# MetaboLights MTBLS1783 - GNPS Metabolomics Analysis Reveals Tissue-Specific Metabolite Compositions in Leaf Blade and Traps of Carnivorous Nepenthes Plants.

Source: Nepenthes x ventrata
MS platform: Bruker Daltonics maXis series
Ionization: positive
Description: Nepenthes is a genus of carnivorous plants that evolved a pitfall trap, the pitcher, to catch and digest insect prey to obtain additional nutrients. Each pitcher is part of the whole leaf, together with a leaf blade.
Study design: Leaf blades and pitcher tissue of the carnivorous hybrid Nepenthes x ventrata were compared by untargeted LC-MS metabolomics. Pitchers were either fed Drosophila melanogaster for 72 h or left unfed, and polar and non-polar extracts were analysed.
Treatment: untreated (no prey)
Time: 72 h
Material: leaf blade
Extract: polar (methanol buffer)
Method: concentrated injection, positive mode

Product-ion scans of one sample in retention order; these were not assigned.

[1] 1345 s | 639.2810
639.285, 100%
509.253, 34%
597.263, 32%
537.253, 30%
570.268, 19%
599.289, 17%
536.241, 17%
566.247, 17%
565.248, 15%
538.253, 15%
553.284, 15%
579.257, 14%
598.264, 14%
569.281, 13%

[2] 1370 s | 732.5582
184.074, 100%
732.556, 29%
185.077, 17%
135.116, 7%
125.021, 7%
280.265, 6%
349.127, 5%
184.014, 5%
79.055, 5%
591.310, 5%
552.527, 4%
410.086, 4%
87.097, 4%
271.207, 4%

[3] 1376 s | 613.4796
613.485, 100%
83.084, 23%
109.100, 21%
45.033, 20%
67.054, 17%
139.112, 17%
119.087, 17%
131.088, 15%
171.114, 13%
133.085, 12%
214.169, 12%
125.097, 11%
416.260, 11%
89.059, 10%

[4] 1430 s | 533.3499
177.054, 100%
145.028, 33%
533.345, 17%
178.058, 16%
149.063, 9%
81.066, 7%
117.030, 7%
86.090, 7%
79.052, 6%
57.033, 6%
165.053, 6%
124.051, 6%
153.870, 6%
524.068, 5%

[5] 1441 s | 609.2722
609.271, 100%
550.260, 26%
559.237, 25%
531.240, 17%
477.226, 17%
516.258, 15%
521.249, 14%
476.215, 14%
486.205, 12%
504.252, 12%
577.246, 12%
73.050, 11%
515.244, 11%
607.288, 11%

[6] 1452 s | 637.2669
637.269, 100%
559.239, 40%
587.230, 27%
560.234, 26%
517.229, 18%
487.207, 17%
588.236, 16%
444.195, 16%
545.218, 14%
503.199, 13%
578.251, 13%
503.236, 12%
463.254, 12%
436.234, 12%

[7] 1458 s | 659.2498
659.248, 100%
89.060, 13%
600.236, 12%
525.167, 11%
135.118, 11%
143.017, 10%
178.113, 10%
227.214, 10%
177.111, 10%
221.153, 10%
520.232, 10%
381.213, 9%
536.181, 9%
657.415, 9%

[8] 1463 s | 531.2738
119.085, 100%
120.088, 16%
133.064, 15%
235.154, 7%
177.090, 7%
119.109, 7%
243.099, 6%
147.115, 5%
91.052, 5%
98.862, 5%
69.044, 5%
440.653, 5%
204.151, 4%
291.200, 4%

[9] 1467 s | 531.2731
119.086, 100%
133.064, 14%
120.089, 10%
531.269, 9%

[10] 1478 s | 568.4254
568.430, 100%
147.115, 63%
105.068, 58%
143.084, 58%
209.132, 56%
157.102, 54%
119.085, 54%
476.360, 47%
495.284, 46%
338.259, 45%
539.258, 45%
169.102, 43%
175.150, 43%
121.100, 42%

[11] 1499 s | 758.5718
184.074, 100%
758.569, 17%
185.075, 9%
104.122, 4%

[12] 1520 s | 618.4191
561.252, 100%
533.251, 54%
593.277, 33%
475.213, 20%
618.425, 17%
447.222, 16%
473.200, 16%
474.206, 15%
336.123, 12%
487.218, 12%
446.208, 10%
589.242, 10%
432.201, 8%
501.233, 8%

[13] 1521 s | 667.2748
667.278, 100%
580.264, 55%
581.280, 41%
608.256, 38%
493.222, 19%
579.262, 19%
565.239, 15%
636.269, 15%
494.231, 14%
635.243, 13%
502.196, 13%
566.240, 13%
576.232, 12%
428.164, 11%

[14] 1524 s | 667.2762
667.276, 100%
580.266, 62%
565.244, 33%
493.229, 32%
581.272, 27%
607.259, 25%
579.260, 22%
521.257, 16%
575.225, 14%
566.254, 13%
494.229, 13%
576.236, 12%
551.271, 11%
547.231, 10%

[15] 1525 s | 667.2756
667.278, 100%
580.267, 64%
493.222, 26%
565.247, 22%
581.268, 19%
579.262, 17%
607.253, 12%
575.227, 12%
494.228, 11%
521.255, 10%
551.266, 8%
551.234, 8%
566.243, 7%
576.228, 7%

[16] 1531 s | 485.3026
485.304, 100%
203.011, 12%
57.053, 6%
177.089, 5%
133.091, 4%
358.149, 4%
45.032, 4%
167.145, 4%
91.039, 4%
152.998, 4%
303.095, 4%
305.158, 4%
101.021, 3%
164.996, 3%

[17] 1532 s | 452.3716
167.070, 100%
168.073, 52%
169.075, 12%
139.075, 6%
450.365, 6%
149.060, 3%
150.063, 3%

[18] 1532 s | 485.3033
485.303, 100%
203.010, 14%
73.046, 5%
97.069, 5%
203.039, 4%
204.012, 4%
406.024, 4%
275.257, 4%
478.336, 4%
381.242, 4%
465.325, 4%
231.076, 4%
470.064, 4%
85.030, 3%

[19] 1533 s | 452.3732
167.070, 100%
168.073, 56%
169.075, 11%
139.075, 7%
450.369, 6%
93.069, 4%
149.059, 4%

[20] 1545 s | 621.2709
621.271, 100%
561.247, 66%
562.256, 32%
137.059, 18%
475.218, 15%
533.251, 15%
619.416, 12%
277.179, 12%
337.126, 11%
474.202, 10%
534.264, 8%
446.211, 8%
447.219, 7%
563.264, 7%

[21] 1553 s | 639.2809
622.280, 100%
639.278, 89%
420.231, 47%
477.227, 44%
595.294, 38%
535.267, 37%
623.285, 36%
449.237, 30%
421.233, 28%
476.222, 28%
475.206, 27%
521.222, 25%
536.241, 25%
565.252, 22%

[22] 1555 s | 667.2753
667.278, 100%
517.222, 64%
593.238, 46%
550.259, 45%
479.210, 39%
549.252, 39%
494.223, 35%
635.247, 28%
518.223, 23%
480.212, 23%
607.266, 21%
594.244, 19%
481.219, 16%
451.399, 14%

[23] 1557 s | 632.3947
336.122, 100%
632.394, 53%
337.126, 24%
431.335, 16%
67.053, 12%
69.071, 11%
476.322, 11%
186.133, 11%
89.057, 10%
162.133, 9%
353.277, 9%
137.138, 9%
184.074, 9%
319.107, 9%

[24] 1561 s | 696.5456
262.251, 100%
250.254, 30%
696.546, 27%
121.104, 18%
517.482, 16%
258.105, 15%
137.061, 14%
71.051, 12%
93.070, 12%
110.098, 12%
167.106, 11%
246.225, 11%
107.083, 10%
252.268, 10%

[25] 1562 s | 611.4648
611.467, 100%
147.118, 31%
93.070, 26%
135.116, 23%
69.072, 23%
173.133, 21%
281.053, 19%
119.086, 18%
95.087, 18%
609.456, 16%
157.101, 15%
222.079, 14%
447.346, 13%
73.046, 13%

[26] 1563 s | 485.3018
485.301, 100%
203.009, 28%
186.965, 26%
483.369, 19%
278.126, 18%
46.036, 17%
359.161, 16%
57.071, 15%
123.083, 15%
105.070, 14%
196.094, 13%
83.086, 13%
335.174, 13%
337.278, 13%

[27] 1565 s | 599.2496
599.250, 100%
539.225, 33%
512.245, 25%
425.199, 22%
484.241, 18%
451.208, 16%
469.233, 14%
369.199, 13%
441.223, 13%
279.146, 12%
397.203, 12%
121.102, 12%
511.237, 12%
456.248, 11%

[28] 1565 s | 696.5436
262.253, 100%
696.539, 25%
263.255, 17%
280.261, 10%
516.479, 10%
94.064, 8%
250.251, 7%
135.118, 6%
108.080, 6%
121.099, 5%
504.484, 5%
81.070, 5%
82.064, 5%
262.220, 5%

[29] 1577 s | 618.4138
618.417, 100%
336.121, 93%
337.123, 24%
308.128, 14%
561.261, 10%
107.083, 10%
318.113, 9%
601.401, 7%
449.267, 7%
202.037, 7%
212.070, 7%
83.085, 6%
602.403, 6%
177.054, 6%

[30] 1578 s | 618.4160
618.416, 100%
336.123, 95%
337.121, 19%
95.087, 12%
97.103, 10%
200.073, 10%
545.259, 9%
161.060, 8%
600.407, 8%
119.084, 7%
546.243, 7%
338.126, 6%
324.121, 6%
318.119, 6%

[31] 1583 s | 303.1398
243.121, 100%
236.115, 42%
252.125, 22%
200.080, 18%
154.061, 17%
257.116, 16%
205.085, 16%
206.083, 14%
201.091, 11%
273.132, 11%
130.067, 11%
187.076, 10%
229.103, 10%
207.077, 10%

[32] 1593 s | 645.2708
645.271, 100%
613.250, 20%
586.248, 17%
585.251, 15%
569.258, 12%
189.810, 12%
628.263, 12%
537.222, 11%
595.226, 11%
499.210, 10%
85.105, 10%
573.256, 10%
57.070, 10%
89.063, 8%

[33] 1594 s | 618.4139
618.415, 100%
336.123, 88%
337.126, 17%
200.069, 10%
616.503, 10%
95.085, 10%
109.103, 7%
545.265, 7%
600.400, 7%
573.245, 6%
121.099, 5%
171.047, 5%
177.056, 5%
338.140, 5%

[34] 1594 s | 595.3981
167.070, 100%
147.044, 58%
148.047, 13%
165.056, 11%
97.101, 7%
595.401, 6%
168.073, 4%
131.085, 4%

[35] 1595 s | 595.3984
167.070, 100%
147.044, 57%
168.075, 11%
165.055, 10%
595.394, 6%
148.049, 5%

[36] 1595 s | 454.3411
454.340, 100%
89.058, 10%
188.042, 8%
397.365, 8%
305.283, 8%
187.035, 8%
46.064, 7%
83.084, 7%
45.034, 7%
172.046, 7%
327.295, 7%
57.071, 6%
97.101, 6%
157.108, 6%

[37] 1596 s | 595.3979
167.070, 100%
147.043, 59%
168.073, 12%
165.055, 7%
595.404, 6%
148.047, 5%
431.352, 5%

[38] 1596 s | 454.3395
454.340, 100%
239.148, 22%
172.046, 19%
297.097, 14%
305.284, 12%
95.105, 12%
122.031, 12%
44.996, 11%
69.045, 10%
187.036, 10%
133.115, 10%
101.062, 9%
236.178, 9%
346.086, 9%

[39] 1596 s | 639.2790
639.284, 100%
552.279, 26%
535.273, 24%
422.242, 23%
579.264, 21%
551.271, 20%
57.071, 20%
466.233, 18%
465.231, 15%
467.240, 14%
491.223, 14%
536.275, 14%
537.252, 14%
448.216, 13%

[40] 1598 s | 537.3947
537.397, 100%
282.284, 19%
344.982, 18%
58.073, 17%
95.048, 13%
505.482, 13%
82.071, 12%
240.140, 11%
327.195, 11%
184.074, 11%
326.967, 11%
103.056, 11%
150.043, 11%
108.043, 10%

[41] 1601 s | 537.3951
537.396, 100%
282.053, 36%
503.101, 22%
299.060, 22%
282.280, 18%
327.205, 17%
116.102, 15%
283.047, 14%
225.842, 14%
73.048, 13%
105.067, 13%
234.230, 13%
281.047, 13%
283.269, 13%

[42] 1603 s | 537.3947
537.398, 100%
282.277, 23%
281.049, 18%
167.055, 18%
123.114, 15%
503.101, 14%
282.059, 13%
95.084, 12%
90.006, 12%
263.257, 11%
327.959, 10%
179.012, 9%
149.044, 9%
98.106, 9%

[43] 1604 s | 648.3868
336.124, 100%
648.393, 54%
337.130, 32%
334.109, 18%
200.079, 10%
587.265, 9%
376.153, 9%
83.046, 9%
595.109, 9%
320.114, 9%
188.068, 8%
646.271, 8%
181.055, 7%
201.068, 7%

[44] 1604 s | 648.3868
336.125, 100%
648.395, 51%
318.109, 18%
200.069, 13%
646.260, 10%
164.070, 9%
336.179, 8%
646.768, 8%
631.372, 8%
92.056, 8%
321.051, 8%
334.106, 8%
591.264, 8%
336.154, 7%

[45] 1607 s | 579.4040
297.111, 100%
298.114, 20%
107.049, 10%
227.104, 7%
203.070, 7%
147.043, 6%
259.134, 5%
191.082, 5%
311.127, 5%
561.386, 4%
579.407, 4%
299.114, 4%
279.099, 4%
236.115, 3%

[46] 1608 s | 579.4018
297.112, 100%
298.114, 18%
107.050, 10%
561.392, 5%
191.071, 5%
175.076, 4%
299.124, 4%
203.069, 3%
204.071, 3%
227.103, 3%

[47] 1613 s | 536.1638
281.051, 100%
149.046, 37%
73.047, 35%
147.065, 27%
299.062, 27%
503.104, 26%
282.051, 25%
167.055, 23%
207.032, 16%
415.039, 14%
326.962, 14%
265.023, 13%
519.141, 12%
505.107, 11%

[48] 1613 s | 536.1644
281.051, 100%
73.047, 58%
147.064, 54%
299.063, 36%
503.104, 33%
221.082, 32%
326.966, 27%
265.018, 25%
149.045, 24%
282.280, 22%
415.032, 22%
505.109, 21%
504.107, 16%
301.060, 13%

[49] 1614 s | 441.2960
441.300, 100%
145.102, 30%
135.118, 29%
95.084, 25%
424.356, 22%
121.103, 22%
191.180, 21%
127.111, 20%
107.084, 19%
239.154, 17%
57.072, 17%
240.151, 16%
159.118, 15%
147.118, 15%

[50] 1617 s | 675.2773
675.278, 100%
588.277, 81%
587.261, 54%
584.235, 50%
573.240, 27%
600.231, 23%
589.276, 21%
555.253, 17%
566.286, 17%
529.262, 17%
531.265, 16%
45.033, 16%
502.231, 14%
583.086, 14%

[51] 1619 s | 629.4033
629.401, 100%
133.083, 15%
223.066, 15%
73.047, 14%
371.102, 14%
209.116, 13%
373.099, 11%
137.098, 9%
71.083, 9%
74.050, 8%
89.058, 8%
91.057, 8%
297.085, 7%
266.995, 7%

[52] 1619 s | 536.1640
281.051, 100%
503.106, 37%
147.065, 36%
73.047, 35%
299.062, 29%
149.045, 27%
282.051, 19%
415.035, 14%
301.059, 12%
207.033, 12%
326.966, 12%
221.084, 11%
265.018, 11%
341.011, 10%

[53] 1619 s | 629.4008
629.404, 100%
57.070, 10%
223.062, 9%
107.084, 9%
91.056, 9%
197.158, 8%
355.057, 8%
323.157, 8%
168.054, 7%
453.363, 7%
281.049, 6%
282.052, 6%
342.359, 6%
133.097, 6%

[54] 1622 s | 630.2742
630.275, 100%
370.696, 16%
478.725, 14%
113.122, 13%
159.115, 13%
336.115, 13%
85.066, 12%
242.074, 12%
135.117, 11%
135.130, 11%
93.071, 10%
155.109, 10%
97.102, 10%
371.096, 10%

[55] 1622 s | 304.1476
237.119, 100%
244.129, 30%
200.084, 10%
201.089, 7%
215.109, 7%
238.126, 7%
258.122, 7%
265.136, 6%
209.101, 6%
215.091, 6%
162.065, 5%
274.136, 5%
154.063, 5%
200.986, 5%

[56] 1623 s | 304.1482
237.120, 100%
244.128, 44%
274.137, 15%
201.090, 13%
200.083, 11%
258.124, 10%
207.089, 9%
193.072, 9%
182.095, 8%
221.091, 7%
195.091, 7%
238.120, 7%
214.098, 6%
230.138, 6%

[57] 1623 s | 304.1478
237.120, 100%
244.128, 38%
193.076, 12%
186.066, 11%
258.124, 10%
201.088, 10%
207.092, 10%
230.134, 9%
274.139, 8%
200.084, 7%
238.121, 7%
187.073, 6%
249.124, 5%
208.098, 5%

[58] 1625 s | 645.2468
645.248, 100%
334.105, 15%
125.075, 15%
205.161, 12%
109.116, 10%
177.165, 10%
616.497, 10%
585.233, 9%
319.120, 9%
337.273, 8%
161.058, 8%
536.821, 8%
107.051, 8%
582.458, 8%

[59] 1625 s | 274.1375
237.120, 100%
235.121, 21%
222.111, 15%
201.095, 14%
200.081, 13%
217.087, 13%
230.125, 13%
174.071, 13%
238.120, 12%
260.130, 12%
244.122, 12%
212.072, 12%
179.068, 11%
193.074, 10%

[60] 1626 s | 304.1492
237.120, 100%
244.128, 25%
201.092, 12%
200.085, 11%
238.123, 11%
230.131, 9%
274.139, 8%
208.098, 8%
258.123, 8%
193.078, 8%
207.089, 7%
194.081, 5%
180.072, 4%
249.119, 3%

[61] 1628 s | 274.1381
237.120, 100%
244.125, 34%
238.122, 13%
167.073, 10%
235.127, 10%
180.079, 10%
223.101, 9%
201.086, 9%
229.063, 9%
192.071, 9%
233.108, 9%
186.071, 9%
233.092, 9%
45.032, 8%

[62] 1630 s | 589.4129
177.055, 100%
589.408, 42%
145.029, 33%
178.060, 15%
69.069, 10%
146.029, 9%
81.071, 7%
83.086, 6%
147.115, 6%
566.974, 6%
57.072, 5%
117.032, 5%
177.079, 5%
135.115, 4%

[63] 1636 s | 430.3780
165.090, 100%
430.378, 35%
164.083, 17%
177.090, 14%
205.121, 10%
137.095, 10%
151.075, 9%
163.110, 7%
133.100, 6%
107.085, 6%
93.071, 6%
191.106, 6%
109.099, 6%
165.054, 6%

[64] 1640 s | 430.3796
165.092, 100%
163.114, 28%
57.070, 22%
136.089, 19%
137.098, 19%
177.093, 13%
133.098, 12%
166.095, 12%
191.106, 11%
71.084, 10%
175.148, 9%
79.067, 9%
67.965, 9%
71.103, 8%

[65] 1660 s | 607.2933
607.293, 100%
547.274, 50%
548.268, 37%
461.231, 19%
460.223, 14%
447.208, 12%
395.702, 11%
506.244, 11%
316.807, 11%
446.203, 11%
520.253, 11%
431.189, 10%
299.821, 10%
564.822, 8%
